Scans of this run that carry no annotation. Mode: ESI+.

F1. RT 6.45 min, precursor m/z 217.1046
abundant: [217.1066]
less abundant: [157.9833 / 174.9746 / 148.0361 / 176.0208 / 148.0733 / 192.9630 / 115.9500]

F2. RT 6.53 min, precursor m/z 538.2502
abundant: [538.2485 / 536.2392]
less abundant: [502.2325 / 520.2407 / 503.2253 / 209.1332 / 518.2235 / 521.2469 / 517.2102 / 461.3272]

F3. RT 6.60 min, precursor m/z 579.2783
abundant: [538.2509]
less abundant: [502.2296 / 539.2527 / 520.2388 / 556.2606 / 540.2505 / 503.2343 / 521.2482]
low abundance: [557.2558]

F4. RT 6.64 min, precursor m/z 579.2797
abundant: [538.2499]
less abundant: [539.2559 / 577.2806 / 502.2266 / 520.2419 / 556.2622 / 540.2534 / 521.2352 / 503.2316]
low abundance: [557.2687]

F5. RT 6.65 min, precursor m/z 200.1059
abundant: [200.1062]
less abundant: [177.0135 / 159.0031 / 195.0262 / 98.9756 / 116.9905 / 158.0794 / 133.0295 / 107.0731 / 139.9922]

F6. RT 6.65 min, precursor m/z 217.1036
abundant: [217.1033]
less abundant: [98.9782 / 136.9710 / 140.0370 / 90.9749 / 156.9464 / 200.2072 / 129.1006 / 182.0184 / 114.9495]

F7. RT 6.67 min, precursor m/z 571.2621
abundant: [571.2628]
less abundant: [475.3379 / 396.4122 / 457.3327 / 504.6132 / 465.0508]
low abundance: [233.1897 / 280.2830 / 165.0248 / 563.2186]

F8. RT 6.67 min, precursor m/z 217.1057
abundant: [217.1026]
less abundant: [174.1326 / 126.0339 / 142.9536 / 128.9871 / 140.0037 / 133.9305 / 199.1317 / 199.1760 / 100.9869]

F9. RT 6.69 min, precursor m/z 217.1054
abundant: [194.0183 / 172.1134 / 173.9820 / 212.0011 / 140.0017 / 176.9762 / 167.9702 / 98.9846 / 158.0171 / 173.0298]

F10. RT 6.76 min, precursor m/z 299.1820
abundant: [299.1825]
less abundant: [141.0002 / 281.2041 / 263.2335 / 255.2130 / 283.1875 / 147.9822 / 277.0782]
low abundance: [269.9629 / 231.9981]

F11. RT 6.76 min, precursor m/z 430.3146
abundant: [430.3167]
less abundant: [110.1099 / 136.0660 / 169.0890 / 200.9690 / 144.0964 / 287.2247 / 411.2919 / 271.1582 / 413.0802]

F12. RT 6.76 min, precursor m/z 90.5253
abundant: [87.0044 / 77.9984]
less abundant: [82.9967 / 88.0029 / 88.0236 / 79.0179]

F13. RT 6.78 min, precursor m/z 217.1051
abundant: [217.1033]
less abundant: [81.0762 / 175.0069 / 175.0863 / 157.9983 / 211.0264 / 196.0037 / 176.9507 / 157.1009 / 148.0748]

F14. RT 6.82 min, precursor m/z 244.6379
abundant: [233.1286 / 242.1350 / 224.1253]
less abundant: [215.1206 / 206.1126 / 234.1311 / 145.1007]
low abundance: [135.1142 / 160.0653 / 159.0322]

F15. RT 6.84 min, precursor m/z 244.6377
abundant: [242.1362 / 233.1297 / 224.1241]
less abundant: [215.1210 / 206.1134 / 197.1102 / 81.0686 / 183.0848 / 107.0806 / 146.0687]

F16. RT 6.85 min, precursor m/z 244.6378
abundant: [233.1309 / 242.1346 / 224.1253 / 215.1216]
less abundant: [206.1127 / 170.0750 / 243.0988 / 137.0586 / 169.0777 / 147.1145]

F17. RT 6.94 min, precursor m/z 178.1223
abundant: [178.1201 / 119.0495]
less abundant: [131.0031 / 153.0394 / 107.0432 / 98.9731 / 155.0711 / 136.9582 / 121.0579 / 153.0040]

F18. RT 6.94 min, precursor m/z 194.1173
abundant: [194.1190]
less abundant: [135.0461 / 167.0155 / 164.0789 / 186.1102 / 135.0263 / 157.0043 / 120.0754 / 151.0071 / 116.9906]

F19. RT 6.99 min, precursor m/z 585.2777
abundant: [585.2794]
less abundant: [567.2620 / 184.0727 / 566.3177 / 549.2477]
low abundance: [487.3129 / 568.2729 / 125.0021 / 433.2782 / 220.9183]

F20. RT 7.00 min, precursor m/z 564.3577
abundant: [413.3391 / 395.3315 / 484.4087 / 453.3307 / 466.3936 / 471.3395 / 564.3548 / 475.2856 / 489.3554 / 377.3193]

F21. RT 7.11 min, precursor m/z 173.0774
abundant: [173.0780]
less abundant: [149.9395 / 129.0546 / 90.9725 / 130.9912 / 151.0141 / 127.9728 / 131.9356 / 126.9688 / 130.0595]

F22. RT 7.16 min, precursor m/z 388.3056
abundant: [388.3079]
less abundant: [85.0274 / 144.1033 / 137.0018 / 373.1059 / 379.2803 / 330.0739 / 147.0633 / 323.3946 / 181.9222]

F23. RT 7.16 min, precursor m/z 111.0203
abundant: [77.9979 / 88.0047 / 87.0048 / 101.0106 / 99.0148 / 96.0101 / 97.0138]
less abundant: [91.0233 / 78.9990 / 88.0239]

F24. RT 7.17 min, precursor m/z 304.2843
abundant: [304.2863]
less abundant: [122.0764 / 199.0604 / 131.0827 / 211.9925 / 114.9148 / 168.0783 / 211.0463 / 294.1737 / 286.1716]

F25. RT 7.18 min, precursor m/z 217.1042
abundant: [217.1075]
less abundant: [156.9814 / 184.0932 / 199.0809 / 191.9683 / 204.1096 / 170.0155 / 182.0851 / 175.9954 / 207.1154]

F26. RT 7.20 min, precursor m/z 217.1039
abundant: [217.1043]
less abundant: [97.9944 / 143.0057 / 193.1366 / 207.1101 / 121.1001 / 158.0153 / 149.0097 / 158.0645 / 213.9723]

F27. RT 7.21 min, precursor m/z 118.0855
abundant: [118.0852]
less abundant: [118.1202 / 117.0710]
low abundance: [117.9536]

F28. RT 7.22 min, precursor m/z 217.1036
abundant: [217.1068]
less abundant: [177.0175 / 98.9803 / 167.0754 / 125.9968 / 211.0989 / 193.0217 / 194.9995 / 143.9968 / 84.9586]

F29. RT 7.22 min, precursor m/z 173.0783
abundant: [173.0803]
less abundant: [131.9306 / 140.0723 / 142.9531 / 149.0505 / 138.0447 / 118.9065 / 167.0177 / 131.9522 / 131.9730]

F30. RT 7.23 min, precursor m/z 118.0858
abundant: [118.0867]
less abundant: [101.0237]

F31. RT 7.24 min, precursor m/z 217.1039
abundant: [217.1030]
less abundant: [133.9249 / 177.0107 / 141.0049 / 177.0259 / 176.0810 / 206.1316 / 176.0346 / 199.1342 / 84.9590]

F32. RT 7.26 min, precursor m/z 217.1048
abundant: [217.1044]
less abundant: [184.0905 / 207.0802 / 98.9770 / 111.0424 / 176.0273 / 130.9373]
low abundance: [159.0068 / 162.0937 / 142.1233]

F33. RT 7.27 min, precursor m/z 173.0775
abundant: [173.0782]
less abundant: [132.0035 / 132.9572 / 140.0388 / 133.9320 / 112.9466 / 154.9629 / 109.1019 / 149.0037 / 142.9998]

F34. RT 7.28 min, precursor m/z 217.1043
abundant: [217.1042]
less abundant: [174.9691 / 148.0081 / 214.1013 / 202.0455 / 184.0372 / 185.8884 / 80.9463 / 171.9854 / 192.0146]

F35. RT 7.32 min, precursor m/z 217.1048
abundant: [217.1050]
less abundant: [115.9664 / 116.9886 / 174.9057 / 207.0719 / 174.9890 / 194.9825 / 95.0475 / 133.9312 / 140.9948]

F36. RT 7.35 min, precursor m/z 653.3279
abundant: [653.3280 / 477.2989]
less abundant: [184.0740 / 478.3143 / 136.0634 / 401.1696 / 458.9187 / 171.0857 / 441.3164 / 459.2590]

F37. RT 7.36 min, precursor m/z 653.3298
abundant: [477.3010 / 653.3311 / 478.2996]
less abundant: [184.0752 / 441.3348 / 651.3591 / 573.2769 / 651.8134 / 86.0956 / 479.3073]

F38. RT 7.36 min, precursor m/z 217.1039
abundant: [217.1021]
less abundant: [139.9990 / 206.0855 / 140.9908 / 192.9794 / 151.9366 / 155.9515 / 187.9962 / 194.9880 / 201.1092]

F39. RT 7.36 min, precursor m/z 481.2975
abundant: [481.2922]
less abundant: [383.3304 / 466.2952 / 365.3176 / 121.1038 / 147.1154 / 257.2246 / 478.3411 / 463.2917 / 479.2213]

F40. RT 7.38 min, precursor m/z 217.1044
abundant: [217.1032]
less abundant: [176.9711 / 175.0154 / 154.0818 / 177.9632 / 174.9977 / 172.0975 / 195.9835 / 140.0027 / 184.0899]

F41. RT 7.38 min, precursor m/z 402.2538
abundant: [402.2536 / 372.2083 / 187.1208]
less abundant: [173.1013 / 197.1057 / 227.1490 / 212.1314 / 373.2110 / 359.2046 / 383.3285]

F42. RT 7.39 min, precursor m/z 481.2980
abundant: [481.2981 / 383.3369]
less abundant: [366.3217 / 365.3269 / 463.2928 / 159.1124 / 147.1147 / 231.1716 / 130.0522 / 271.2385]

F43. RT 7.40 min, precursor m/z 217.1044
abundant: [217.1051]
less abundant: [109.0994 / 177.0813 / 98.9760 / 193.0991 / 205.0712 / 176.0228 / 214.9303 / 132.9692 / 196.1183]

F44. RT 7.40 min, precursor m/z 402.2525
abundant: [402.2542 / 372.2052]
less abundant: [187.1267 / 227.1534 / 188.1283 / 173.1091 / 302.9705 / 209.8043 / 373.2064 / 387.2430]

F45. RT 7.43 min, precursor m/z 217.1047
abundant: [130.0654 / 174.9768 / 98.9781 / 130.9991 / 170.9809 / 203.9834 / 165.0363 / 89.9831 / 134.9601 / 161.0115]

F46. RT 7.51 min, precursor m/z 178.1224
abundant: [178.1237]
less abundant: [119.0503 / 93.0675 / 131.0016 / 142.0352 / 154.9404 / 153.9838 / 97.9916 / 176.0679 / 115.9798]

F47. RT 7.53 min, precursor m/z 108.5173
abundant: [98.5124 / 77.9999 / 87.0032]
less abundant: [97.5127]

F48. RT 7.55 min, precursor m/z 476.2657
abundant: [119.0859 / 415.2128]
less abundant: [135.0790 / 476.2722 / 416.2194 / 120.0879 / 184.0683 / 147.0621 / 281.1333 / 107.0868]

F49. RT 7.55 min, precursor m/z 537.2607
abundant: [415.2117 / 119.0864 / 123.0542 / 135.0797 / 184.0703]
less abundant: [416.2078 / 120.0916 / 308.0893 / 124.0493 / 233.0604]

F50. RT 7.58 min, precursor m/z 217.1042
abundant: [217.1043]
less abundant: [156.0522 / 159.0660 / 175.0082 / 177.0152 / 174.9637 / 183.0166 / 184.8947 / 187.9603 / 156.0008]

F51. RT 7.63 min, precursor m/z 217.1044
abundant: [217.1062]
less abundant: [152.0601 / 174.9552 / 212.0185 / 83.0843 / 190.1079 / 199.0420 / 176.9684 / 174.9189 / 109.0969]

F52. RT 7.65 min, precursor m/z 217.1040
abundant: [217.1058]
less abundant: [158.9808 / 176.0036 / 127.0587 / 140.0067 / 174.9586 / 135.9277 / 137.0935 / 157.0176 / 156.8819]

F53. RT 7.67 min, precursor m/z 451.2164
abundant: [142.0259 / 308.0926 / 313.2757]
less abundant: [179.0488 / 442.7144 / 435.3100 / 442.2093 / 282.2787 / 162.0219 / 309.0992]

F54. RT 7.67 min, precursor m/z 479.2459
abundant: [184.0728 / 470.2402 / 308.0898]
less abundant: [179.0479 / 479.2466 / 142.0254 / 233.0598 / 104.1053 / 162.0218 / 185.0768]

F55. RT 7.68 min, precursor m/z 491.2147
abundant: [184.0733 / 491.2120 / 482.2070 / 346.0354]
less abundant: [478.3254 / 482.7133 / 179.0478 / 125.0036 / 364.0502 / 489.3065]

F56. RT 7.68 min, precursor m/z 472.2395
abundant: [184.0728 / 463.2347 / 308.0899 / 463.7379 / 472.2393 / 179.0481]
less abundant: [162.0218 / 464.2383 / 76.0201 / 124.9992]

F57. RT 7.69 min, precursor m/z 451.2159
abundant: [142.0259 / 308.0918 / 435.3097 / 179.0487]
less abundant: [442.2155 / 313.2727 / 282.2798 / 442.7112 / 177.0319 / 76.0217]

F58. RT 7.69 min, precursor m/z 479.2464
abundant: [184.0725 / 470.2401]
less abundant: [479.2459 / 308.0911 / 179.0476 / 162.0213 / 130.0476 / 233.0570 / 470.7427 / 76.0216]

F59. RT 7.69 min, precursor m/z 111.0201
abundant: [88.0041 / 87.0049 / 99.0097 / 96.0072 / 97.0089]
less abundant: [99.0262 / 75.0749 / 89.0121 / 102.9615 / 91.0061]

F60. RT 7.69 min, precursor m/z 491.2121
abundant: [491.2158 / 184.0720 / 431.2143]
less abundant: [308.0891 / 346.0321 / 478.3379 / 185.0753 / 482.7054 / 426.2727 / 146.9879]

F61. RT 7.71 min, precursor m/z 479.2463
abundant: [184.0726 / 470.2430 / 308.0893]
less abundant: [470.7477 / 179.0456 / 162.0213 / 76.0207 / 309.0948 / 471.2412 / 479.2402]

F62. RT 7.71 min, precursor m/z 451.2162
abundant: [142.0256 / 308.0905 / 435.3073 / 179.0483 / 442.2097 / 415.3209 / 451.2202 / 282.2790]
less abundant: [233.0582 / 436.3114]

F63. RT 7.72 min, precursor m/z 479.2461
abundant: [184.0724 / 470.2443 / 308.0895 / 470.7398]
less abundant: [179.0476 / 471.2494 / 142.0278 / 479.2438 / 309.0951 / 233.0613]

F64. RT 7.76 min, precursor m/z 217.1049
abundant: [217.1047]
less abundant: [134.8876 / 118.0170 / 165.0496 / 129.9611 / 199.0538 / 203.1162 / 176.0941 / 215.0606 / 158.0134]

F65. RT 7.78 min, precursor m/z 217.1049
abundant: [217.1017]
less abundant: [177.0087 / 128.0166 / 204.0946 / 192.9991 / 205.1088 / 81.0294 / 132.9581 / 125.0432 / 192.9119]

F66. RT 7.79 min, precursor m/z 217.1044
abundant: [217.1058]
less abundant: [133.9316 / 98.9708 / 177.0261 / 121.1058 / 151.9475 / 195.0447 / 135.0049 / 166.9649 / 194.1031]

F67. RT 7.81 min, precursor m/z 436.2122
abundant: [142.0255 / 436.2136]
less abundant: [423.3061 / 313.2733 / 365.6999 / 367.1927 / 282.2780 / 111.0454 / 283.2829 / 184.0729]

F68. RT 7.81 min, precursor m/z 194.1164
abundant: [194.1153 / 135.0432]
less abundant: [167.0726 / 152.9451 / 184.9853]

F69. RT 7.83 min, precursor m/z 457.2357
abundant: [457.2345 / 184.0724]
less abundant: [392.7154 / 383.7062 / 239.2340 / 341.1973 / 455.1977 / 151.0196 / 240.0942 / 109.0991]

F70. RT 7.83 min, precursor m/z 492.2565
abundant: [184.0728 / 308.0908]
less abundant: [483.2512 / 179.0485 / 492.2598 / 483.7519 / 125.0007 / 162.0224 / 185.0752 / 418.7271]

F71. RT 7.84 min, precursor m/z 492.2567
abundant: [184.0732 / 308.0896]
less abundant: [483.2486 / 179.0479 / 185.0772 / 483.7539 / 162.0207 / 76.0205 / 484.2554 / 124.9990]

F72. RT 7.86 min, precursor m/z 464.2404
abundant: [184.0732 / 464.2427]
less abundant: [390.7137 / 399.7227 / 391.7180 / 185.0748 / 76.0220 / 416.1485 / 391.2139 / 339.2037]

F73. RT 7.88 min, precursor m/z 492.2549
abundant: [184.0722 / 483.2495 / 308.0896]
less abundant: [179.0484 / 162.0230 / 492.2562 / 483.7438 / 481.1927 / 124.9997 / 177.0294]

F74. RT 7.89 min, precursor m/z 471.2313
abundant: [142.0257 / 184.0725 / 308.0880 / 391.7161 / 179.0494 / 462.2316 / 471.2294 / 392.2173]
less abundant: [170.0248 / 163.0757]

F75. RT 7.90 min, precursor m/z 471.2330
abundant: [184.0745 / 308.0897 / 142.0249 / 392.2142]
less abundant: [313.2753 / 462.8971 / 339.2954 / 400.7263 / 245.0626 / 320.8974]

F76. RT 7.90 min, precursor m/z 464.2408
abundant: [464.2408 / 184.0728 / 390.7181]
less abundant: [308.0901 / 185.0753 / 313.2776 / 433.0499 / 330.4052 / 348.3224 / 142.0217]

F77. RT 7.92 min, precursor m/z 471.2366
abundant: [184.0719]
less abundant: [125.0002 / 308.0950 / 162.0221 / 76.0202 / 373.2303 / 340.2693 / 130.0508 / 406.7246 / 392.0239]

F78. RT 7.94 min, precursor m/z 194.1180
abundant: [194.1187 / 135.0447]
less abundant: [148.0459 / 173.1343 / 162.0078 / 180.9347 / 180.9851 / 177.1267 / 113.9428 / 128.9862]

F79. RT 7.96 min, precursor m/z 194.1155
abundant: [194.1162]
less abundant: [154.9819 / 169.0308 / 135.0435 / 107.0493 / 97.0992 / 89.0593 / 133.0813 / 140.9858 / 146.9968]

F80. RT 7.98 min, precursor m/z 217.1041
abundant: [217.1031]
less abundant: [134.9669 / 133.9301 / 140.0010 / 173.9656 / 186.0293 / 116.9864 / 131.9714 / 121.9983 / 174.9893]

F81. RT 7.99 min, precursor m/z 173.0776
abundant: [173.0784]
less abundant: [133.9260 / 158.0724 / 155.9809 / 98.0197 / 100.0774 / 130.9416 / 125.9840 / 138.9588 / 150.0165]

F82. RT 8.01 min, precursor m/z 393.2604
abundant: [393.2609]
less abundant: [184.0746 / 112.0203]
low abundance: [391.2392 / 169.0436 / 168.9770 / 214.0437 / 351.1194 / 353.1689 / 152.0708]

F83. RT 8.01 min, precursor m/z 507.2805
abundant: [184.0727 / 308.0909]
less abundant: [179.0478 / 498.2780 / 162.0200 / 125.0003 / 291.0655 / 185.0749 / 233.0618 / 496.7707]

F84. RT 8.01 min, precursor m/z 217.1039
abundant: [152.9802 / 198.0838 / 157.0107 / 202.8960 / 196.1131 / 121.1026 / 166.9586 / 132.9678 / 175.0947 / 192.9688]

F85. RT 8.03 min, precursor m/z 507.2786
abundant: [184.0715 / 308.0898 / 179.0484]
less abundant: [498.7699 / 309.0892 / 498.2780 / 187.0734 / 499.7809 / 361.0120 / 124.9995]

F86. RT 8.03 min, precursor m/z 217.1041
abundant: [217.1035]
less abundant: [133.9305 / 117.0728 / 164.0750 / 194.9074 / 136.9258 / 164.9859 / 176.9514 / 135.9362 / 183.0528]

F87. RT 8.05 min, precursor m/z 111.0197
abundant: [88.0031 / 97.0091 / 109.0189 / 87.0033]
less abundant: [78.9993 / 101.0120 / 77.9982 / 83.9982 / 79.9966 / 88.9524]

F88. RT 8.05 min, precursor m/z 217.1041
abundant: [217.1044]
less abundant: [205.1168 / 177.9828 / 174.9998 / 148.0805 / 212.9566 / 121.0993 / 147.1144 / 159.0111 / 194.0433]

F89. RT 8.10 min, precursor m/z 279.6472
abundant: [240.0977 / 124.9983]
less abundant: [184.0718 / 213.9455 / 136.9289 / 196.0623 / 166.0607 / 270.6968 / 187.0768 / 210.9456]

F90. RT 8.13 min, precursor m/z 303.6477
abundant: [240.0974 / 184.0729]
less abundant: [181.0277 / 104.1040 / 241.1095 / 124.9983 / 292.1565 / 238.1395 / 191.0390 / 162.9435]

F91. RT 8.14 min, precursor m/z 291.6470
abundant: [249.1501 / 240.0974 / 184.0712 / 112.9886 / 104.1066 / 290.1467 / 162.9478 / 137.0252 / 98.9776 / 242.1295]

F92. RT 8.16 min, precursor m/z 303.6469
abundant: [184.0737]
less abundant: [268.1276 / 162.9443 / 261.1377 / 240.1061 / 258.9665 / 228.9506 / 105.0752 / 292.1598 / 193.0326]

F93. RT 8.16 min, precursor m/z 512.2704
abundant: [184.0728 / 308.0905]
less abundant: [179.0489 / 185.0719 / 162.0210 / 503.7672 / 503.2574 / 309.0948 / 496.3471 / 501.7229]

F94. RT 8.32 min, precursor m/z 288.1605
abundant: [240.1003 / 184.0732 / 277.1558 / 268.1482]
less abundant: [162.9484 / 124.9993 / 86.0968 / 136.9304 / 241.1035 / 112.9940]

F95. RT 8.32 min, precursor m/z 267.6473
abundant: [240.0974 / 184.0724]
less abundant: [124.9974 / 86.0964 / 166.0586 / 162.9459 / 180.9527 / 167.0401 / 241.1024 / 181.0238]

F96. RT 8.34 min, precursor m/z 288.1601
abundant: [240.0996 / 184.0732 / 277.1510 / 268.1497 / 124.9997]
less abundant: [241.1031 / 166.0590 / 158.0394 / 278.1537 / 162.9482]

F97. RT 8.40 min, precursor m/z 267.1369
abundant: [136.9315 / 210.9684 / 154.9386 / 228.9772]
less abundant: [156.8853 / 192.9599 / 256.1262 / 230.9785 / 140.9559 / 254.0999]

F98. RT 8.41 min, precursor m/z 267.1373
abundant: [136.9294 / 154.9410 / 118.9189 / 210.9676 / 192.9568]
less abundant: [184.0804 / 226.0124 / 256.1245 / 228.9778 / 112.9968]

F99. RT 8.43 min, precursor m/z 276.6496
abundant: [163.0130 / 252.9531 / 239.2350 / 256.0045 / 184.0727 / 206.9250 / 228.8538 / 258.0081 / 170.9101 / 237.9925]

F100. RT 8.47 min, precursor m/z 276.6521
abundant: [162.9444 / 240.1007 / 81.0682 / 239.2401 / 137.1398 / 184.0689 / 136.9276 / 178.9231 / 273.3348 / 109.0989]

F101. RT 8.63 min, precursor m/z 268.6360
abundant: [85.1002 / 235.2053 / 219.0560 / 162.8974 / 206.0502 / 198.9675 / 95.0855 / 185.1330 / 206.1993 / 267.0344]

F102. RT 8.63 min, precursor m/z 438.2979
abundant: [438.3006 / 266.2852 / 367.1935]
less abundant: [436.7772 / 284.2967 / 367.1348 / 184.0715 / 380.7079 / 163.0169 / 358.9173]

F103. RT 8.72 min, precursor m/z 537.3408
abundant: [537.3392]
less abundant: [184.0714 / 397.3000]
low abundance: [95.0841 / 534.3917 / 425.2108 / 177.1356 / 535.4802 / 259.1179 / 346.0363]

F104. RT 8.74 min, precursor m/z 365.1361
abundant: [365.1361]
less abundant: [184.0756 / 329.3538 / 255.2153 / 295.8991 / 231.0123 / 318.8838 / 331.8806 / 233.1584 / 277.1633]

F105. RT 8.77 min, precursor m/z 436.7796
abundant: [367.1936 / 436.7789]
less abundant: [368.1982 / 86.0948 / 155.0194 / 184.0809 / 179.0350 / 435.2287 / 311.2932 / 241.9736]

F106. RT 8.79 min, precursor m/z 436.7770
abundant: [367.1938 / 368.1916]
less abundant: [436.7800 / 175.1479 / 369.1955 / 209.0461 / 175.0757 / 393.9003 / 138.1482 / 311.2368]

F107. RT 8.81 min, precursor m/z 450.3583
abundant: [450.3586]
less abundant: [85.0282 / 184.0765 / 95.0868 / 411.7496 / 81.0712 / 208.1357 / 175.1450 / 399.0793 / 448.2267]

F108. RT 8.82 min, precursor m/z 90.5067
abundant: [87.0045 / 77.9988]
less abundant: [88.0032 / 78.9987 / 82.9955]
low abundance: [84.9949]

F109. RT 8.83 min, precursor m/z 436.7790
abundant: [367.1923]
less abundant: [436.7784 / 163.0173 / 267.0910 / 305.1418 / 184.0743 / 368.1907 / 435.2626 / 270.0795 / 313.2032]

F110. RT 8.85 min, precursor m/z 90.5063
abundant: [88.0045 / 87.0049 / 77.9993]
less abundant: [79.0198]

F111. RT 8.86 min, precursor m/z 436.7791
abundant: [367.1909 / 436.7744 / 368.1992]
less abundant: [434.2285 / 281.2291 / 124.9990 / 119.0825 / 147.0785 / 435.2139 / 131.0831]

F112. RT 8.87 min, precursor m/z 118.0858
abundant: [118.0856]
less abundant: [76.9353]

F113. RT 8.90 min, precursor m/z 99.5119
abundant: [88.0054 / 97.0090 / 96.0085 / 74.9585]
less abundant: [92.9443 / 87.0028 / 90.0072 / 98.0071]

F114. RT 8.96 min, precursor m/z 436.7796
abundant: [367.1941 / 436.7764]
less abundant: [368.1975 / 315.1595 / 417.2457 / 163.0117 / 341.2355 / 184.0797 / 373.0375 / 434.2989]

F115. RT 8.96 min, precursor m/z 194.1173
abundant: [194.1191 / 135.0429]
less abundant: [170.0824 / 149.0120 / 149.1135 / 120.0834 / 179.0447 / 105.0458 / 171.9834 / 80.9479]

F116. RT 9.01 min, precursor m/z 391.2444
abundant: [391.2452 / 184.0733]
less abundant: [185.0759 / 208.1681]
low abundance: [389.2639 / 182.1545 / 123.1191 / 238.1852 / 186.0844 / 264.0664]

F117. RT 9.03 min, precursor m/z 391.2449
abundant: [184.0733 / 391.2437]
less abundant: [208.1722 / 185.0764 / 264.1920 / 264.1761 / 240.1403 / 227.1841]
low abundance: [124.9970 / 158.0669]

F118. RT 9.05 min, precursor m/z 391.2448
abundant: [391.2444 / 184.0727]
less abundant: [208.1662 / 86.0918 / 185.0722 / 389.2577 / 286.1450 / 125.0010]
low abundance: [119.0836 / 282.2061]

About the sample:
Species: Mus musculus
MS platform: maXis
Health: autism spectrum disorder model
Study: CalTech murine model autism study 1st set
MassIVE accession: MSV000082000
